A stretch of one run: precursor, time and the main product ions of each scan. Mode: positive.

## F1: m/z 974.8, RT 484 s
Mass	Int.
227.0	1.00
159.0	0.45
362.9	0.35
430.9	0.31
230.9	0.28
498.9	0.27
728.8	0.26
104.9	0.25
647.6	0.25
658.3	0.25
666.7	0.24
273.1	0.23
498.9	0.23
358.6	0.23
135.0	0.21
483.3	0.21
721.7	0.21
357.1	0.20

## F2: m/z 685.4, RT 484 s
Mass	Int.
685.4	1.00
626.8	0.44
375.3	0.42
227.0	0.38
162.9	0.37
201.4	0.37
466.3	0.37
648.5	0.37
107.7	0.36
310.9	0.36
420.9	0.36
436.2	0.36
103.4	0.35
125.1	0.35
683.4	0.33
332.2	0.32
683.1	0.32
620.4	0.31

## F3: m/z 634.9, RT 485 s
Mass	Int.
227.0	1.00
159.0	0.87
337.0	0.51
355.1	0.37
229.0	0.33
349.2	0.32
525.2	0.30
598.4	0.30
50.8	0.30
420.9	0.30
228.0	0.29
90.3	0.27
144.6	0.27
609.4	0.27
632.5	0.27
311.3	0.26
514.3	0.26
611.7	0.26

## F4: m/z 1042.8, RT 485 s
Mass	Int.
226.9	1.00
362.9	0.57
430.9	0.49
294.9	0.39
498.9	0.32
566.9	0.28
183.6	0.27
634.8	0.25
150.6	0.24
159.0	0.23
235.0	0.23
722.5	0.22
402.9	0.22
553.2	0.22
796.2	0.22
662.7	0.21
685.4	0.20
324.9	0.19

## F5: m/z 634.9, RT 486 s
Mass	Int.
227.0	1.00
159.0	0.34
480.8	0.28
634.8	0.28
156.9	0.23
166.0	0.21
184.9	0.21
581.2	0.21
610.4	0.21
385.9	0.21
108.0	0.20
229.0	0.20
294.9	0.20
305.2	0.20
364.9	0.20
145.6	0.19
305.2	0.19
280.2	0.19

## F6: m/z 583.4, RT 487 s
Mass	Int.
583.4	1.00
168.9	0.27
360.2	0.25
242.2	0.24
193.1	0.23
250.9	0.23
285.1	0.23
369.2	0.22
547.1	0.22
144.1	0.22
184.9	0.22
349.1	0.22
446.8	0.22
177.1	0.21
309.9	0.21
330.9	0.21
350.8	0.21
241.9	0.20

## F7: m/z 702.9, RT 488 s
Mass	Int.
227.0	1.00
159.0	0.89
700.9	0.16
478.8	0.16
229.0	0.15
305.2	0.15
301.2	0.15
417.3	0.14
700.5	0.14
101.1	0.14
299.1	0.14
470.3	0.14
55.5	0.13
511.3	0.13
91.0	0.13
109.2	0.13
294.7	0.13
322.8	0.13

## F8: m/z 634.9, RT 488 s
Mass	Int.
159.0	1.00
227.0	0.76
228.0	0.38
227.0	0.37
465.4	0.32
130.1	0.29
172.3	0.28
278.2	0.27
408.5	0.27
598.9	0.26
291.1	0.25
424.1	0.25
431.3	0.25
634.8	0.24
307.2	0.24
371.2	0.23
184.9	0.23
215.1	0.23

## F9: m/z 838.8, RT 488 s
Mass	Int.
226.9	1.00
159.0	0.77
362.9	0.37
430.9	0.31
437.8	0.28
264.9	0.26
676.3	0.25
209.9	0.24
615.8	0.23
129.0	0.23
515.9	0.23
531.0	0.23
263.2	0.22
371.1	0.22
406.9	0.22
498.9	0.22
545.3	0.22
117.5	0.20

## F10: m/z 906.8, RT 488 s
Mass	Int.
227.0	1.00
159.0	0.28
362.9	0.24
603.3	0.23
229.0	0.22
430.9	0.19
616.4	0.19
667.8	0.16
862.7	0.16
595.7	0.15
498.9	0.14
83.9	0.14
170.7	0.14
263.1	0.14
324.8	0.13
363.9	0.13
887.3	0.13
903.6	0.13

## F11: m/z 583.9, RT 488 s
Mass	Int.
523.4	1.00
516.8	0.98
372.2	0.96
554.9	0.96
175.0	0.94
181.1	0.91
583.9	0.89
313.1	0.87
246.9	0.83
541.4	0.83
306.9	0.77
227.0	0.75
317.2	0.75
93.9	0.74
583.6	0.72
373.2	0.70
396.3	0.68
527.3	0.66

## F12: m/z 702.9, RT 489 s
Mass	Int.
227.0	1.00
159.0	0.78
294.9	0.18
228.0	0.15
143.7	0.14
700.5	0.13
139.6	0.12
143.3	0.12
137.1	0.12
193.1	0.12
422.9	0.12
176.5	0.11
222.9	0.11
684.1	0.11
109.2	0.11
248.1	0.11
67.4	0.10
493.7	0.10

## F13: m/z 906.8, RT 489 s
Mass	Int.
227.0	1.00
159.0	0.42
430.9	0.38
226.9	0.37
83.4	0.30
227.9	0.28
362.9	0.28
642.2	0.28
252.9	0.28
694.2	0.26
84.4	0.25
232.3	0.25
315.9	0.25
294.9	0.25
476.6	0.25
571.5	0.25
673.4	0.25
431.0	0.24

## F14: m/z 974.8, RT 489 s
Mass	Int.
226.9	1.00
362.9	0.39
159.0	0.22
782.8	0.19
431.0	0.19
430.9	0.18
430.9	0.17
498.9	0.17
252.9	0.16
524.9	0.16
657.7	0.16
431.0	0.15
571.8	0.15
729.1	0.15
171.1	0.14
245.3	0.14
510.5	0.14
781.2	0.14

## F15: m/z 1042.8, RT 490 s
Mass	Int.
227.0	1.00
430.9	0.34
159.0	0.32
362.9	0.23
728.7	0.23
220.4	0.22
201.8	0.20
106.1	0.20
371.2	0.20
313.2	0.19
389.0	0.19
294.9	0.19
685.5	0.19
669.6	0.18
306.2	0.18
681.8	0.18
517.4	0.17
200.3	0.16

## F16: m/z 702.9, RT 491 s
Mass	Int.
227.0	1.00
159.0	0.48
699.5	0.21
57.8	0.18
361.9	0.17
267.1	0.16
636.8	0.16
138.0	0.16
515.4	0.15
142.7	0.15
160.0	0.15
328.9	0.15
278.1	0.15
701.0	0.15
98.2	0.15
469.4	0.15
114.4	0.14
641.6	0.14

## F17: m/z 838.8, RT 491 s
Mass	Int.
227.0	1.00
362.9	0.29
159.0	0.23
571.4	0.14
708.5	0.14
837.2	0.14
225.8	0.13
227.0	0.13
363.0	0.13
93.9	0.13
432.9	0.13
728.5	0.12
836.4	0.12
675.1	0.12
294.9	0.12
708.1	0.12
77.5	0.12
174.9	0.12

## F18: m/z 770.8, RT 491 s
Mass	Int.
227.0	1.00
159.0	0.19
362.9	0.19
294.9	0.17
509.8	0.14
751.8	0.13
160.7	0.12
295.9	0.12
109.5	0.11
199.0	0.11
177.1	0.11
225.1	0.11
544.4	0.11
291.2	0.10
767.6	0.10
770.5	0.10
160.0	0.10
250.1	0.10

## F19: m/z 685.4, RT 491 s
Mass	Int.
685.4	1.00
597.9	0.51
159.0	0.48
683.7	0.45
227.0	0.44
123.0	0.42
452.6	0.42
505.3	0.41
280.1	0.40
647.4	0.40
376.3	0.38
665.2	0.38
452.8	0.38
683.5	0.38
317.1	0.37
191.1	0.36
217.1	0.36
683.3	0.36

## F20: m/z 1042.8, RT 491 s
Mass	Int.
227.0	1.00
430.9	0.96
362.9	0.45
294.7	0.42
1042.7	0.34
857.4	0.33
180.6	0.32
702.9	0.30
136.5	0.29
195.5	0.29
179.4	0.28
362.9	0.28
619.3	0.28
634.9	0.27
146.9	0.27
737.4	0.26
353.1	0.26
271.4	0.25

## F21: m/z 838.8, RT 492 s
Mass	Int.
227.0	1.00
159.0	0.64
362.9	0.26
680.5	0.15
96.3	0.14
210.4	0.12
431.9	0.12
619.4	0.12
143.1	0.12
320.3	0.12
713.8	0.11
576.8	0.11
343.2	0.10
519.8	0.10
313.2	0.10
768.7	0.10
790.9	0.10
347.3	0.09

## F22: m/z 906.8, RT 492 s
Mass	Int.
227.0	1.00
362.9	0.62
159.0	0.33
228.0	0.29
283.3	0.26
335.1	0.26
697.8	0.24
78.2	0.23
271.0	0.22
431.0	0.22
434.9	0.22
242.9	0.21
145.0	0.21
745.1	0.21
233.1	0.20
294.9	0.20
172.0	0.20
680.7	0.20

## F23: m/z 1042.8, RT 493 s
Mass	Int.
227.0	1.00
430.9	0.44
159.0	0.33
362.9	0.29
498.9	0.26
624.8	0.23
538.8	0.22
499.9	0.20
204.1	0.19
859.4	0.19
293.1	0.19
348.3	0.19
588.8	0.18
645.1	0.18
635.9	0.17
970.6	0.17
354.1	0.16
230.9	0.16

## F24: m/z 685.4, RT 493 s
Mass	Int.
685.4	1.00
673.6	0.37
235.5	0.34
215.1	0.33
225.1	0.33
646.1	0.30
371.1	0.28
649.4	0.28
117.1	0.28
162.9	0.27
345.2	0.27
123.0	0.27
479.0	0.26
370.9	0.24
371.2	0.24
71.5	0.23
235.1	0.22
386.9	0.22

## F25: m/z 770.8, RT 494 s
Mass	Int.
227.0	1.00
159.0	0.61
362.9	0.28
767.7	0.25
747.1	0.21
364.9	0.21
755.0	0.21
364.0	0.21
698.4	0.21
555.8	0.19
451.8	0.19
147.2	0.18
319.2	0.18
182.6	0.18
431.9	0.18
644.5	0.18
440.8	0.17
751.8	0.17

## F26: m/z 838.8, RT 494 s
Mass	Int.
227.0	1.00
362.9	0.32
159.0	0.31
430.9	0.28
371.2	0.18
184.1	0.14
597.6	0.14
94.7	0.13
837.2	0.13
838.7	0.13
765.8	0.13
70.9	0.12
775.8	0.12
322.9	0.12
338.0	0.12
89.7	0.11
389.3	0.11
817.7	0.11

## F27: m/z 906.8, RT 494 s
Mass	Int.
227.0	1.00
159.0	0.31
362.9	0.28
430.9	0.21
873.6	0.20
142.6	0.19
279.1	0.19
363.9	0.19
403.2	0.19
296.8	0.18
566.9	0.18
228.0	0.17
270.9	0.17
431.9	0.17
665.5	0.17
238.9	0.17
329.2	0.17
284.3	0.16

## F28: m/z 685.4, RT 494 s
Mass	Int.
685.4	1.00
685.5	0.83
314.0	0.27
160.1	0.27
160.5	0.26
655.5	0.26
277.9	0.23
313.2	0.23
162.1	0.23
546.4	0.23
649.4	0.22
589.8	0.22
683.1	0.22
159.0	0.21
226.9	0.21
543.3	0.21
685.5	0.21
135.6	0.20

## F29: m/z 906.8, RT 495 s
Mass	Int.
227.0	1.00
362.9	0.25
430.9	0.25
156.8	0.15
90.9	0.12
159.0	0.12
271.0	0.12
294.9	0.12
498.9	0.11
399.1	0.11
135.0	0.11
226.6	0.11
248.1	0.11
160.0	0.10
178.3	0.10
335.3	0.10
371.2	0.10
389.2	0.10

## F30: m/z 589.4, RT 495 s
Mass	Int.
589.4	1.00
184.9	0.64
576.4	0.58
376.3	0.55
451.5	0.54
587.5	0.54
571.5	0.50
320.9	0.50
252.9	0.47
242.9	0.43
340.9	0.43
121.1	0.42
184.1	0.41
191.1	0.41
89.3	0.40
205.1	0.39
567.4	0.39
495.9	0.38

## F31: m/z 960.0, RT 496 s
Mass	Int.
227.0	1.00
479.3	0.30
757.8	0.28
879.8	0.28
170.7	0.27
253.9	0.27
430.9	0.27
901.8	0.27
265.0	0.26
375.3	0.26
431.3	0.26
480.9	0.25
159.0	0.24
200.0	0.23
542.9	0.22
686.5	0.22
890.0	0.22
960.2	0.22

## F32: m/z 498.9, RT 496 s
Mass	Int.
159.0	1.00
226.9	0.43
184.9	0.34
291.6	0.29
496.8	0.28
293.1	0.27
160.0	0.27
253.0	0.27
91.0	0.26
162.9	0.26
95.3	0.25
209.1	0.25
496.3	0.24
369.3	0.22
330.2	0.22
397.3	0.21
143.0	0.20
227.0	0.20

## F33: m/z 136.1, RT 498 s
Mass	Int.
121.1	1.00
121.1	0.58
104.1	0.52
97.0	0.49
119.1	0.49
136.1	0.47
107.1	0.46
120.1	0.44
122.1	0.41

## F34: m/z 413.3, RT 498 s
Mass	Int.
413.3	1.00
357.2	0.31
162.9	0.30
364.9	0.27
143.0	0.25
97.1	0.25
374.2	0.24
141.0	0.24
291.1	0.18
353.1	0.17
158.0	0.16
409.5	0.15
372.2	0.13
413.5	0.07
355.7	0.03

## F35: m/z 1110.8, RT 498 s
Mass	Int.
227.0	1.00
430.9	0.67
304.5	0.33
566.9	0.31
133.5	0.28
298.9	0.27
310.1	0.27
918.6	0.24
372.2	0.24
434.9	0.23
624.3	0.23
732.9	0.23
122.9	0.23
845.7	0.23
660.3	0.22
686.9	0.21
932.7	0.21
343.2	0.21

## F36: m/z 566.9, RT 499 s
Mass	Int.
227.0	1.00
159.0	0.70
230.9	0.21
314.2	0.20
323.4	0.18
553.3	0.18
330.9	0.17
203.9	0.17
123.1	0.17
422.3	0.17
344.9	0.16
95.3	0.15
263.1	0.15
424.2	0.15
102.5	0.15
150.7	0.15
393.2	0.15
79.8	0.15

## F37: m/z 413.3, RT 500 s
Mass	Int.
413.3	1.00
371.2	0.45
300.9	0.26
347.8	0.25
99.0	0.24
348.0	0.24
276.3	0.24
184.9	0.23
107.1	0.22
307.2	0.22
130.2	0.18
141.0	0.17
227.3	0.08

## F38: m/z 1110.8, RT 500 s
Mass	Int.
362.9	1.00
227.0	0.97
294.9	0.62
430.9	0.39
498.9	0.27
744.3	0.26
159.0	0.23
159.0	0.22
198.4	0.21
499.9	0.21
446.4	0.21
522.3	0.21
570.9	0.21
354.2	0.21
107.0	0.20
541.4	0.19
904.4	0.19
475.3	0.19

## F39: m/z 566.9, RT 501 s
Mass	Int.
159.0	1.00
226.9	0.51
162.9	0.27
545.3	0.21
117.0	0.19
141.1	0.18
563.9	0.18
105.2	0.17
365.0	0.17
371.2	0.17
141.0	0.16
200.9	0.16
83.9	0.15
109.4	0.15
282.3	0.15
95.0	0.14
97.5	0.14
563.4	0.14

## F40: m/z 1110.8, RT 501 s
Mass	Int.
227.0	1.00
430.9	0.54
923.7	0.32
603.3	0.29
242.9	0.28
569.2	0.27
785.8	0.25
189.2	0.23
116.3	0.22
159.0	0.22
493.3	0.22
167.1	0.21
100.2	0.21
362.9	0.21
379.2	0.20
371.2	0.20
661.5	0.20
836.4	0.20

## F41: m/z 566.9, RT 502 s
Mass	Int.
227.0	1.00
159.0	0.62
227.1	0.40
228.0	0.35
112.0	0.34
564.8	0.32
445.9	0.30
204.0	0.30
91.0	0.28
281.3	0.28
563.4	0.28
132.1	0.27
566.6	0.26
90.1	0.26
564.3	0.26
566.5	0.26
79.1	0.25
315.2	0.25

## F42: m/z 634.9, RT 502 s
Mass	Int.
227.0	1.00
159.0	0.34
91.0	0.33
389.3	0.23
634.9	0.18
78.9	0.17
147.1	0.17
567.7	0.17
277.2	0.16
615.1	0.16
97.3	0.13
160.0	0.13
170.1	0.13
549.3	0.13
616.6	0.13
130.0	0.13
397.2	0.13
468.8	0.13

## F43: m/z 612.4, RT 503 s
Mass	Int.
612.4	1.00
162.9	0.34
609.4	0.26
162.9	0.25
159.0	0.25
610.4	0.24
612.3	0.23
427.3	0.21
432.8	0.20
103.2	0.20
363.8	0.20
610.1	0.19
223.1	0.18
609.7	0.18
173.1	0.18
202.9	0.18
245.1	0.18
278.0	0.18

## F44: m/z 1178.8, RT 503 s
Mass	Int.
227.0	1.00
362.9	0.72
634.9	0.54
871.8	0.38
190.1	0.37
874.7	0.37
295.2	0.36
321.8	0.36
498.9	0.34
350.1	0.31
943.8	0.31
277.8	0.30
728.8	0.30
498.9	0.29
867.8	0.29
811.3	0.28
1042.8	0.28
211.1	0.28

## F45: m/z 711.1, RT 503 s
Mass	Int.
371.2	1.00
203.5	0.78
226.9	0.74
439.1	0.74
614.8	0.56
710.9	0.53
312.9	0.52
311.6	0.51
232.9	0.50
391.3	0.50
320.9	0.49
155.1	0.48
648.4	0.48
591.4	0.47
708.0	0.47
279.1	0.46
301.2	0.46
358.3	0.45

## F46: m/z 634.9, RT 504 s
Mass	Int.
227.0	1.00
159.0	0.58
91.0	0.14
599.5	0.13
228.0	0.13
119.2	0.12
176.0	0.11
193.7	0.11
504.4	0.11
635.0	0.11
352.9	0.11
376.2	0.11
626.4	0.11
604.4	0.10
365.1	0.10
202.9	0.10
591.1	0.10
616.4	0.10

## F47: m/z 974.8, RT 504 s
Mass	Int.
227.0	1.00
362.9	0.75
430.9	0.64
227.0	0.40
159.0	0.31
831.6	0.21
226.2	0.21
53.9	0.20
191.6	0.20
303.4	0.19
241.1	0.19
283.3	0.19
634.9	0.19
920.8	0.19
671.8	0.19
230.9	0.17
432.9	0.17
770.9	0.17

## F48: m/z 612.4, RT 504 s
Mass	Int.
612.4	1.00
612.8	0.35
200.9	0.34
251.1	0.33
612.5	0.32
230.9	0.31
283.3	0.31
221.1	0.27
315.2	0.26
457.2	0.26
133.0	0.25
123.0	0.25
413.8	0.25
303.8	0.24
231.9	0.23
284.9	0.23
347.2	0.23
418.9	0.22

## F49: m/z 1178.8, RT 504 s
Mass	Int.
227.0	1.00
362.9	0.40
430.9	0.38
294.9	0.31
702.2	0.29
848.9	0.28
159.0	0.23
733.7	0.23
863.8	0.23
159.0	0.22
497.4	0.21
403.2	0.20
638.9	0.20
882.7	0.20
842.7	0.19
913.6	0.19
375.2	0.18
440.2	0.18

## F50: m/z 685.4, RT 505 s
Mass	Int.
685.4	1.00
683.4	0.16
227.0	0.14
651.9	0.13
437.2	0.12
683.8	0.12
591.4	0.12
223.1	0.11
259.1	0.11
201.9	0.10
505.0	0.10
557.4	0.10
596.8	0.10
265.3	0.10
476.7	0.10
506.4	0.10
531.2	0.10
553.5	0.10

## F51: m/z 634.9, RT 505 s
Mass	Int.
159.0	1.00
226.9	0.91
559.3	0.28
632.9	0.27
553.8	0.25
632.4	0.25
103.9	0.23
634.9	0.23
219.1	0.22
635.1	0.22
319.2	0.21
240.3	0.21
553.5	0.21
123.0	0.20
138.8	0.20
230.9	0.20
563.6	0.20
164.1	0.19

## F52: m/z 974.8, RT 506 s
Mass	Int.
227.0	1.00
296.9	0.41
430.9	0.41
159.0	0.40
301.2	0.36
498.9	0.34
255.1	0.30
512.7	0.29
313.2	0.29
362.9	0.29
914.7	0.27
432.9	0.26
351.2	0.26
488.8	0.26
308.2	0.25
308.9	0.25
193.2	0.24
125.7	0.24

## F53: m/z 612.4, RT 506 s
Mass	Int.
612.4	1.00
541.3	0.19
263.1	0.18
225.1	0.17
387.2	0.17
147.0	0.17
322.1	0.17
339.9	0.17
345.2	0.17
479.7	0.17
107.1	0.16
164.9	0.16
271.0	0.15
445.3	0.15
576.4	0.15
551.5	0.15
610.4	0.15
355.1	0.15

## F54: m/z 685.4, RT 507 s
Mass	Int.
685.4	1.00
685.5	0.17
487.3	0.06
683.6	0.05
683.6	0.05
123.1	0.05
487.3	0.05
312.3	0.05
353.0	0.05
625.6	0.05
215.2	0.04
332.2	0.04
311.7	0.04
391.2	0.04
297.2	0.04
483.2	0.04
619.5	0.04
231.1	0.04

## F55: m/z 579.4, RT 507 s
Mass	Int.
301.2	1.00
302.2	0.73
577.4	0.46
245.2	0.34
570.8	0.33
50.1	0.27
119.1	0.26
548.3	0.26
159.0	0.25
139.1	0.24
305.0	0.24
459.3	0.24
96.8	0.23
242.9	0.23
523.5	0.23
342.2	0.22
159.0	0.22
373.2	0.22

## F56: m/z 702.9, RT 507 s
Mass	Int.
227.0	1.00
159.0	0.50
419.3	0.41
253.2	0.27
371.1	0.26
278.2	0.26
393.3	0.26
78.8	0.25
217.1	0.25
682.8	0.25
91.0	0.24
181.7	0.24
363.2	0.24
372.2	0.24
365.2	0.24
384.9	0.23
439.2	0.23
616.2	0.23

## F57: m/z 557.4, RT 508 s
Mass	Int.
301.2	1.00
554.4	0.45
557.5	0.43
302.2	0.39
554.9	0.35
111.0	0.34
554.4	0.31
497.5	0.30
554.9	0.29
121.1	0.29
235.1	0.29
555.3	0.26
150.1	0.26
555.4	0.25
194.1	0.25
313.2	0.25
554.9	0.25
557.4	0.24

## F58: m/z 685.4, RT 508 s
Mass	Int.
685.4	1.00
683.6	0.23
226.9	0.21
664.4	0.21
685.6	0.21
625.5	0.20
682.5	0.20
230.9	0.17
520.1	0.17
123.1	0.16
416.2	0.16
307.2	0.16
402.9	0.15
595.2	0.15
627.2	0.15
283.3	0.15
231.9	0.15
409.7	0.15

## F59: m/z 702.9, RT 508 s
Mass	Int.
159.0	1.00
227.0	0.68
685.2	0.23
678.5	0.22
699.5	0.20
162.1	0.20
430.9	0.19
665.4	0.19
137.1	0.18
263.1	0.18
599.3	0.18
236.1	0.17
699.7	0.17
138.5	0.17
311.3	0.17
397.2	0.17
438.2	0.17
545.7	0.16

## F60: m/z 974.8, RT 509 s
Mass	Int.
226.9	1.00
159.0	0.28
362.9	0.19
430.9	0.14
69.7	0.14
321.2	0.12
266.0	0.12
175.0	0.12
294.9	0.11
235.8	0.11
398.3	0.11
86.1	0.10
301.2	0.10
319.2	0.10
366.9	0.10
380.3	0.09
551.8	0.09
825.5	0.09

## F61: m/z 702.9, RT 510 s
Mass	Int.
226.9	1.00
159.0	0.62
101.5	0.12
502.7	0.12
352.8	0.10
672.4	0.10
275.2	0.10
635.4	0.10
431.9	0.09
123.0	0.09
263.1	0.09
299.9	0.09
362.9	0.09
368.9	0.09
702.8	0.09
67.3	0.09
329.2	0.09
63.8	0.09

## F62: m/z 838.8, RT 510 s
Mass	Int.
227.0	1.00
362.9	0.53
159.0	0.44
430.9	0.30
294.9	0.28
819.6	0.17
166.2	0.15
272.0	0.15
329.2	0.14
836.3	0.13
754.3	0.13
431.9	0.13
437.3	0.13
740.6	0.13
173.1	0.12
365.9	0.12
808.5	0.12
838.6	0.12

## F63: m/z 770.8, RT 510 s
Mass	Int.
227.0	1.00
362.9	0.26
159.0	0.17
294.9	0.15
418.3	0.15
228.0	0.13
221.8	0.12
417.3	0.12
294.9	0.12
81.0	0.11
150.7	0.11
737.5	0.11
330.9	0.11
770.6	0.10
770.8	0.10
91.0	0.10
108.5	0.10
108.5	0.10

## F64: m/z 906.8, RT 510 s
Mass	Int.
227.0	1.00
362.9	0.61
159.0	0.50
430.9	0.30
229.0	0.19
870.2	0.15
431.9	0.13
305.2	0.12
115.5	0.12
214.1	0.12
228.0	0.12
299.0	0.12
437.2	0.12
153.6	0.11
515.1	0.11
207.1	0.11
819.7	0.11
904.6	0.11

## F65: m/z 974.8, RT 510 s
Mass	Int.
227.0	1.00
362.9	0.80
430.9	0.74
159.0	0.34
294.9	0.34
427.3	0.26
628.8	0.26
254.5	0.25
681.8	0.25
86.8	0.23
295.9	0.23
301.2	0.23
206.2	0.22
431.9	0.22
566.9	0.22
316.2	0.21
397.1	0.21
203.6	0.20

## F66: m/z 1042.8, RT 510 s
Mass	Int.
226.9	1.00
362.9	0.41
498.9	0.36
159.0	0.32
133.0	0.30
566.9	0.28
685.5	0.25
775.9	0.24
242.9	0.23
196.5	0.22
430.9	0.22
634.9	0.22
227.6	0.22
228.0	0.21
83.7	0.21
418.3	0.21
793.7	0.20
1011.7	0.20

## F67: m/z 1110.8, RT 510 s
Mass	Int.
226.9	1.00
430.9	0.57
362.9	0.39
791.9	0.38
277.2	0.34
95.1	0.31
236.2	0.31
798.8	0.31
560.0	0.30
524.8	0.29
51.2	0.27
481.2	0.27
159.0	0.26
281.4	0.26
295.0	0.26
755.5	0.26
228.0	0.25
843.7	0.25

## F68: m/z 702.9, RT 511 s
Mass	Int.
227.0	1.00
159.0	0.57
701.1	0.13
105.7	0.13
459.1	0.12
637.5	0.12
700.5	0.12
234.5	0.12
699.5	0.12
252.9	0.11
362.9	0.11
670.9	0.11
162.9	0.11
227.1	0.11
194.5	0.10
81.9	0.10
428.9	0.10
669.5	0.10

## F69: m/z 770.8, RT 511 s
Mass	Int.
227.0	1.00
159.0	0.53
294.9	0.24
362.9	0.23
363.9	0.23
214.3	0.17
414.8	0.16
305.2	0.15
770.8	0.15
196.7	0.15
729.8	0.14
161.0	0.14
219.1	0.14
770.5	0.14
135.1	0.14
364.9	0.14
430.9	0.14
139.3	0.13

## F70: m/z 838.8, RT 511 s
Mass	Int.
227.0	1.00
159.0	0.49
430.9	0.42
437.2	0.36
227.9	0.33
294.9	0.31
712.2	0.29
362.9	0.28
361.2	0.24
802.5	0.23
159.0	0.22
430.7	0.22
249.2	0.22
560.3	0.22
71.6	0.21
193.1	0.21
363.9	0.21
437.2	0.21

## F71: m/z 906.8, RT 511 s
Mass	Int.
227.0	1.00
159.0	0.45
362.9	0.40
430.9	0.34
611.0	0.16
126.9	0.15
48.3	0.13
291.1	0.12
158.9	0.12
194.2	0.12
362.3	0.12
833.5	0.11
227.0	0.11
229.0	0.11
149.4	0.10
277.2	0.10
678.7	0.10
366.9	0.10

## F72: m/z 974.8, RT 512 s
Mass	Int.
227.0	1.00
362.9	0.37
430.9	0.29
431.0	0.18
909.6	0.14
159.0	0.13
692.8	0.12
133.0	0.12
539.3	0.12
627.5	0.12
298.9	0.11
810.8	0.11
132.3	0.11
201.0	0.11
226.3	0.10
619.8	0.10
53.8	0.10
367.1	0.10

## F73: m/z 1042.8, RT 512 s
Mass	Int.
227.0	1.00
430.9	0.61
362.9	0.45
222.0	0.18
207.2	0.17
498.9	0.17
77.0	0.16
432.9	0.15
75.0	0.14
79.1	0.14
431.0	0.14
64.5	0.13
841.6	0.13
369.2	0.13
720.5	0.13
219.0	0.12
364.0	0.12
159.0	0.12

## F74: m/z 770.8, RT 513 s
Mass	Int.
227.0	1.00
159.0	0.42
362.9	0.18
97.0	0.11
293.2	0.10
216.7	0.10
295.0	0.10
599.6	0.10
726.5	0.10
363.9	0.09
458.8	0.09
667.8	0.09
380.7	0.09
554.4	0.09
767.7	0.09
343.2	0.09
91.0	0.09
135.0	0.09

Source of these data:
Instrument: maXis
Run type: blank
Project: ICBG Stuffs Upload
Repository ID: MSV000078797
